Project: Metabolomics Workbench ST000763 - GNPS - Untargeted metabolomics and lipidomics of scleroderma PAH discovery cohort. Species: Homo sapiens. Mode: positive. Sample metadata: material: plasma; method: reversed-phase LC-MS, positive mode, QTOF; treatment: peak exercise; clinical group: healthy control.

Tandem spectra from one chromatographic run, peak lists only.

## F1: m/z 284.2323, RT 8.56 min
(88.1134,100%)
(284.2321,72%)
(239.1456,47%)
(199.1802,21%)
(267.1651,18%)
(155.0824,18%)
(267.1385,16%)
(242.1473,12%)
(114.9641,10%)
(225.1283,10%)
(157.0975,9%)
(199.1063,9%)
(249.1561,8%)
(100.1095,8%)
(201.1561,8%)
(161.0922,7%)
(266.1451,7%)
(127.0843,7%)
(242.0955,7%)
(224.0201,6%)
(183.1137,6%)
(183.0759,6%)
(141.0684,6%)
(197.1287,6%)
(141.1080,6%)
(238.1598,6%)
(143.1575,6%)
(224.1384,5%)
(84.0795,5%)
(199.1386,5%)
(140.0682,5%)
(85.0434,5%)
(198.1557,4%)
(181.1313,4%)
(267.2000,4%)
(182.1046,4%)

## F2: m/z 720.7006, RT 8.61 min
(720.6965,100%)
(579.5368,19%)
(621.6279,11%)
(59.0636,6%)
(619.6230,4%)
(605.5466,3%)
(184.0732,2%)
(644.6418,1%)
(685.6770,1%)
(310.3141,1%)
(338.3368,1%)
(662.6423,1%)
(327.3395,1%)
(100.1129,1%)
(88.1155,1%)
(337.3549,1%)
(309.3302,1%)
(264.2710,1%)
(355.3712,1%)
(369.3452,1%)

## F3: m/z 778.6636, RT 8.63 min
(778.6594,100%)
(743.6198,50%)
(473.3275,14%)
(221.0477,9%)
(761.6317,7%)
(725.6057,5%)
(461.2951,5%)
(100.1123,4%)
(713.5715,2%)
(489.3200,2%)
(658.6128,2%)
(491.3404,2%)
(237.0402,2%)
(143.1177,2%)
(193.0154,2%)
(579.5320,2%)
(209.0102,2%)
(611.5406,1%)
(731.5740,1%)
(760.6311,1%)

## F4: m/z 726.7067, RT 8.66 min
(726.7164,100%)
(88.1137,31%)
(627.6321,15%)
(621.6299,14%)
(667.4875,13%)
(668.6379,12%)
(709.6087,8%)
(369.3614,7%)
(59.0640,7%)
(308.3004,7%)
(543.5057,6%)
(668.6577,5%)
(337.2855,5%)
(89.1164,5%)
(639.6607,5%)
(620.6204,5%)
(709.5109,5%)
(310.3107,4%)
(88.0756,4%)
(390.2711,4%)
(250.2528,3%)
(371.3453,3%)
(639.6223,3%)
(626.6528,3%)
(682.6004,2%)
(626.6263,2%)
(621.5994,2%)
(619.6362,2%)
(59.0705,2%)
(370.3641,2%)
(369.3419,2%)
(59.0782,1%)
(102.1269,1%)
(100.1140,1%)

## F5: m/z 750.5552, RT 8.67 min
(750.5532,100%)
(709.3624,29%)
(651.6429,11%)
(88.1135,7%)
(633.6407,2%)
(650.6490,2%)
(607.3935,1%)
(708.3710,1%)
(705.4953,1%)
(633.6147,1%)
(361.2687,1%)
(645.6423,1%)
(635.5169,1%)
(650.6257,1%)
(715.5733,1%)
(632.6301,1%)
(748.1696,1%)
(310.3137,1%)
(364.2633,1%)
(732.6207,1%)

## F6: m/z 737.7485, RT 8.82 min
(737.7474,100%)
(632.6333,64%)
(88.1134,37%)
(650.6431,25%)
(264.2686,13%)
(638.6451,5%)
(614.6250,5%)
(282.2784,2%)
(620.6378,2%)
(702.5791,1%)
(602.6248,1%)

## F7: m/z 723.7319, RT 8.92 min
(723.7283,100%)
(632.6329,21%)
(650.6410,12%)
(608.5675,8%)
(663.4489,7%)
(88.1144,6%)
(74.0972,5%)
(264.2664,4%)
(636.6295,4%)
(59.0648,3%)
(636.6573,3%)
(551.3362,2%)
(184.0725,2%)
(606.6270,2%)
(706.6183,2%)
(706.6465,1%)
(608.6023,1%)
(283.2859,1%)
(624.6380,1%)
(646.6490,1%)
(618.6320,1%)
(495.2674,1%)
(664.4766,1%)
(663.4845,1%)
(635.6609,1%)
(660.6456,1%)
(540.4667,1%)
(580.5276,1%)
(580.5469,1%)
(369.3547,1%)
(647.6535,1%)
(614.6238,1%)
(451.2144,1%)
(706.5053,1%)
(706.5287,1%)
(678.6752,1%)

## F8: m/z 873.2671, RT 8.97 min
(873.2661,100%)
(786.5975,7%)
(184.0725,6%)
(59.0628,5%)

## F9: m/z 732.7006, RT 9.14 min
(732.6971,100%)
(88.1132,12%)
(184.0731,6%)
(645.5966,1%)
(547.3321,1%)
(370.3557,1%)
(697.6113,1%)
(369.3461,1%)
(463.3897,1%)
(74.0984,1%)
(715.5222,1%)

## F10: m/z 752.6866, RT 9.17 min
(88.1137,100%)
(361.2740,50%)
(88.0747,45%)
(392.2902,20%)
(369.3503,17%)
(611.5538,16%)
(734.6132,15%)
(717.5901,14%)
(653.6381,14%)
(711.3665,13%)
(711.5571,12%)
(611.5266,12%)
(637.5508,10%)
(579.5390,9%)
(641.6236,8%)
(579.5611,7%)
(523.4539,7%)
(735.4894,6%)
(711.3926,6%)
(389.2966,5%)
(717.6263,4%)
(100.1093,4%)
(611.5440,4%)
(735.5766,3%)
(661.6525,3%)
(653.6860,3%)
(431.2752,3%)

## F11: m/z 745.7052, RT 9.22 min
(745.7127,100%)
(88.0768,20%)
(88.1132,19%)
(184.0739,1%)

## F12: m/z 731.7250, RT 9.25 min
(731.7269,100%)
(184.0755,17%)
(74.0991,16%)
(614.6245,6%)
(696.5765,3%)
(100.1148,2%)
(671.5767,2%)
(264.2639,2%)
(671.6665,2%)
(714.5527,2%)
(714.6659,2%)
(713.5759,2%)
(418.2388,1%)
(264.2760,1%)
(265.2785,1%)
(629.5283,1%)
(102.1284,1%)
(713.6838,1%)
(237.2443,1%)
(713.6136,1%)
(713.7531,1%)
(696.5989,1%)
(673.6432,1%)
(619.5201,1%)
(618.5298,1%)

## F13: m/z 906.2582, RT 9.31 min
(906.2572,100%)
(429.0889,18%)
(355.0703,12%)
(341.0180,5%)
(281.0514,4%)
(221.0841,3%)
(503.1087,2%)
(889.2316,1%)
(295.1041,1%)
(415.0377,1%)
(207.0321,1%)
(266.9992,1%)
(651.1512,1%)
(400.9835,1%)
(489.0516,1%)
(369.1197,1%)
(147.0649,1%)
(577.1385,1%)

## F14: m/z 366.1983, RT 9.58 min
(279.0945,100%)
(88.1133,47%)
(366.1978,16%)
(201.0482,13%)
(223.1087,11%)
(181.0618,7%)
(324.1971,7%)
(223.0644,6%)
(279.1794,5%)
(265.1224,4%)
(173.0556,4%)
(305.9090,3%)
(211.1041,3%)
(349.2131,3%)
(286.8961,2%)
(139.0090,2%)

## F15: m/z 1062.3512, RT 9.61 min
(1062.3461,100%)
(100.1132,8%)
(822.6837,5%)
(83.0877,1%)
(821.6681,1%)

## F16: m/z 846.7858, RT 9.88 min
(549.4773,100%)
(548.4747,100%)
(601.5099,80%)
(829.7178,77%)
(600.5061,63%)
(547.4697,52%)
(575.4945,44%)
(574.4918,38%)
(599.5026,17%)
(573.4872,13%)
(546.4597,12%)
(603.5244,10%)
(811.7070,9%)
(551.4937,7%)
(602.5230,7%)
(550.4896,7%)
(263.2367,5%)
(545.4574,4%)
(264.2401,4%)
(844.0416,4%)
(577.5098,3%)
(576.5062,2%)
(828.7126,2%)

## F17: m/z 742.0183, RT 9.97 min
(742.0090,100%)
(577.8525,23%)
(659.9302,12%)
(576.8168,1%)

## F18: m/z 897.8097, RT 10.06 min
(880.7461,100%)
(602.5223,76%)
(600.5070,75%)
(598.4915,61%)
(576.5072,56%)
(599.5045,40%)
(601.5197,39%)
(597.4886,31%)
(575.5034,28%)
(624.5071,27%)
(626.5223,20%)
(550.4911,14%)
(862.7358,13%)
(604.5386,13%)
(574.4910,13%)
(623.5035,12%)
(549.4876,10%)
(625.5206,9%)
(339.2906,8%)
(652.5386,8%)
(337.2749,7%)
(573.4894,7%)
(603.5342,6%)
(261.2216,6%)
(313.2659,5%)
(287.2377,4%)
(894.9052,4%)
(340.2939,4%)
(338.2780,4%)
(243.2115,4%)
(651.5363,3%)
(263.2376,3%)
(314.2663,2%)
(269.2275,2%)
(311.2579,2%)
(548.4777,2%)

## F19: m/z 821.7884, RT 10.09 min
(548.4756,100%)
(524.4754,93%)
(576.5070,90%)
(523.4726,59%)
(547.4722,55%)
(575.5028,42%)
(522.4602,30%)
(550.4919,28%)
(521.4574,17%)
(549.4879,13%)
(578.5219,13%)
(604.5347,8%)
(804.7136,7%)
(577.5191,5%)
(263.2374,3%)
(552.5065,3%)
(819.1193,2%)
(786.7067,2%)
(603.5339,2%)

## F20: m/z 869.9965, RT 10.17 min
(869.8447,100%)
(869.7289,67%)
(869.6755,20%)
(869.7853,3%)

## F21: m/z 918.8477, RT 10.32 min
(918.8392,100%)
(613.8914,43%)
(88.1135,31%)
(614.8961,11%)
(88.0766,3%)
(612.8850,3%)
(603.5394,1%)

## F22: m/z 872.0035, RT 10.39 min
(601.5212,100%)
(599.5128,55%)
(598.4968,53%)
(576.4995,52%)
(573.4898,48%)
(574.4830,40%)
(575.5098,38%)
(572.5706,38%)
(854.7070,26%)
(854.7652,26%)
(784.5614,25%)
(600.5300,22%)
(854.8592,20%)
(600.5077,19%)
(576.5181,16%)
(184.0819,15%)
(854.7374,13%)
(784.6049,13%)
(615.6287,11%)
(264.2622,11%)
(577.5063,11%)
(123.1142,10%)
(184.0713,9%)
(572.5977,8%)
(578.5226,5%)
(575.4900,5%)
(574.6049,5%)

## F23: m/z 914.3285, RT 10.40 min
(914.3251,100%)
(610.8729,36%)
(609.8667,32%)
(611.8787,29%)
(612.8864,17%)
(613.8899,7%)
(608.8577,4%)
(895.8690,1%)
(614.8964,1%)

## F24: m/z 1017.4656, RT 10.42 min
(932.7896,100%)
(116.1455,90%)
(369.3451,61%)
(957.6902,49%)
(867.7267,37%)
(932.7586,35%)
(935.8489,29%)
(612.9229,24%)
(1000.6743,20%)
(957.7257,20%)
(134.0720,15%)
(117.1487,14%)
(116.1035,13%)
(133.9813,12%)
(370.3629,12%)
(1017.4736,10%)
(601.5084,8%)

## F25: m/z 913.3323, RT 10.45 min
(591.5327,100%)
(609.8619,67%)
(894.8666,61%)
(608.8584,57%)
(610.8693,49%)
(611.8769,32%)
(592.5333,30%)
(905.7519,27%)
(613.5204,27%)
(625.5112,23%)
(612.8917,17%)
(895.8674,17%)
(264.2676,17%)
(614.6299,11%)
(287.2370,11%)
(614.5255,11%)
(896.7683,11%)
(630.6142,11%)
(203.1791,9%)
(612.8690,9%)
(611.5016,9%)
(599.4905,9%)
(269.2268,8%)
(613.8934,7%)
(327.2844,7%)
(339.2912,7%)
(894.8194,7%)
(626.5041,6%)
(628.5489,5%)
(895.7316,5%)
(612.5048,5%)
(614.8999,5%)
(615.6088,4%)
(895.7827,4%)
(565.5248,4%)
(615.5231,4%)

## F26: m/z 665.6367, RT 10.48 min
(370.3555,100%)
(369.3511,41%)
(368.3399,16%)
(367.3362,12%)
(161.1330,2%)
(648.5775,2%)
(147.1165,2%)

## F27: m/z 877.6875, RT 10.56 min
(578.5211,100%)
(604.5374,85%)
(577.5179,83%)
(603.5339,64%)
(576.5073,26%)
(580.5369,23%)
(575.5043,15%)
(579.5345,14%)
(860.7790,13%)
(265.2536,5%)
(874.9971,4%)
(606.5513,4%)
(266.2572,2%)
(339.2894,2%)

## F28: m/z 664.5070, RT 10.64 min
(369.3483,100%)
(608.3924,21%)
(367.3444,16%)
(629.5334,15%)
(629.5568,8%)
(608.4285,6%)
(147.1210,5%)
(664.5161,4%)
(647.4037,4%)
(161.1331,4%)
(116.1470,4%)
(102.1255,2%)
(165.1643,2%)

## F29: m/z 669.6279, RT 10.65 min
(371.3592,100%)
(370.3554,82%)
(669.6287,64%)
(372.3629,47%)
(369.3517,25%)
(161.1331,2%)
(162.1357,2%)
(147.1172,2%)

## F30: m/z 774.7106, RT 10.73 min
(774.7101,100%)
(100.1129,25%)
(184.0743,4%)
(346.2106,3%)
(345.2131,3%)
(369.3466,2%)
(83.0881,2%)
(715.4924,1%)
(185.0736,1%)
(370.3562,1%)
(757.7534,1%)

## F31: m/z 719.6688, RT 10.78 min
(369.3528,100%)
(370.3557,89%)
(398.3851,12%)
(397.3840,9%)
(161.1297,5%)
(147.1172,4%)
(243.2126,4%)
(287.2728,4%)
(135.1174,4%)
(175.1479,3%)
(149.1329,3%)
(233.2276,2%)
(273.2618,2%)
(215.1781,2%)
(219.2094,2%)

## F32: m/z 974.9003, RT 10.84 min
(974.9053,100%)
(873.7795,16%)
(873.7471,7%)
(872.7744,6%)
(100.1124,5%)
(88.1135,3%)
(605.5298,2%)
(957.8561,2%)
(88.0776,2%)
(936.8212,1%)
(971.7136,1%)
(116.1400,1%)
(603.5153,1%)
(957.8276,1%)
(83.0849,1%)
(674.6100,1%)

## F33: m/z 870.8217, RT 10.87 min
(870.8289,100%)
(582.5439,35%)
(581.5402,26%)
(583.5475,21%)
(580.5359,9%)
(579.5324,2%)
(573.4869,1%)

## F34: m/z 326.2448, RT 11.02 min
(88.1123,100%)
(326.2480,90%)
(309.2274,28%)
(284.1600,12%)
(265.9816,8%)
(107.9643,8%)
(197.0968,7%)
(239.1471,7%)
(225.1176,7%)
(291.2332,6%)
(89.1169,5%)
(127.0885,5%)
(309.1933,5%)
(239.1693,4%)
(171.1130,4%)
(223.1042,4%)
(88.0793,4%)
(175.1297,3%)
(309.1424,3%)
(59.0505,3%)
(100.1134,3%)
(266.9924,3%)
(138.0828,3%)
(59.0566,3%)
(84.0796,3%)
(130.1577,3%)
(224.1373,3%)
(181.0148,3%)
(205.9723,3%)
(284.1806,2%)
(125.0347,2%)
(273.1546,2%)
(117.0929,2%)
(117.1429,2%)
(243.1782,2%)

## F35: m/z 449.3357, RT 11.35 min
(449.3414,100%)
(59.0629,42%)
(350.3410,5%)
(407.1867,4%)
(88.1157,3%)
(350.1805,3%)
(366.2074,3%)
(328.9888,3%)
(347.2014,3%)
(366.1813,3%)
(389.1408,3%)
(102.1273,3%)
(379.9149,2%)
(389.0360,2%)
(431.3279,2%)
(368.3440,2%)
(306.1510,2%)
(432.2342,2%)
(367.2099,2%)
(84.0843,2%)
(414.3021,2%)
(389.0068,1%)
(265.1277,1%)
(323.1678,1%)
(432.3310,1%)
(127.0852,1%)
(389.2506,1%)
(350.2173,1%)
(345.0849,1%)
(222.0778,1%)
(379.9487,1%)
(301.0405,1%)
(366.2373,1%)
(352.1918,1%)
(404.9722,1%)
(100.1121,1%)

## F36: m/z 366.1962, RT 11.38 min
(279.0936,100%)
(88.1130,41%)
(366.2006,35%)
(201.0479,13%)
(223.1076,5%)
(279.1725,3%)
(314.9294,3%)
(139.0138,3%)
(331.2462,2%)
(282.1838,2%)
(283.1765,2%)
(265.1345,2%)

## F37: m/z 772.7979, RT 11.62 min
(772.7894,100%)
(755.7630,71%)
(475.5231,38%)
(184.0735,7%)
(492.5504,6%)
(298.2732,3%)
(571.6142,3%)
(279.2317,3%)
(643.6306,3%)
(97.1020,2%)
(125.1318,2%)
(111.1176,2%)
(545.5311,2%)
(517.4971,2%)

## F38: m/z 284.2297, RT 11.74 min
(88.1133,100%)
(284.2314,68%)
(267.1404,14%)
(199.1794,13%)
(239.1481,12%)
(197.1333,10%)
(225.1231,10%)
(249.1879,8%)
(242.1468,8%)
(266.1849,8%)
(200.1372,8%)
(114.9610,7%)
(249.1440,7%)
(201.1611,7%)
(127.0856,6%)
(84.0824,6%)
(183.0775,6%)
(267.1931,6%)
(267.1657,6%)
(179.9937,6%)
(224.0245,6%)
(183.1123,5%)
(224.0434,5%)
(129.1012,5%)
(155.0801,5%)
(171.0213,4%)
(88.0781,4%)
(100.1112,4%)
(102.1273,4%)
(139.0961,4%)
(196.1429,4%)
(224.0704,4%)
(267.2277,4%)
(199.9674,4%)
(267.1021,4%)
(98.9841,4%)

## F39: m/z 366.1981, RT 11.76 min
(279.0937,100%)
(88.1135,49%)
(366.2006,37%)
(201.0478,11%)
(223.1070,5%)
(282.1816,3%)
(331.9498,2%)
(296.9126,2%)
(181.0651,2%)

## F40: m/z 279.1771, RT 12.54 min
(98.9759,100%)
(149.0231,99%)
(159.0327,68%)
(158.9962,55%)
(201.0460,51%)
(219.0542,26%)
(219.0898,18%)
(88.1132,12%)
(205.0857,10%)
(158.0129,5%)
(173.0506,5%)
(121.0283,4%)
(219.0169,3%)
(54.9887,2%)
(218.9387,2%)
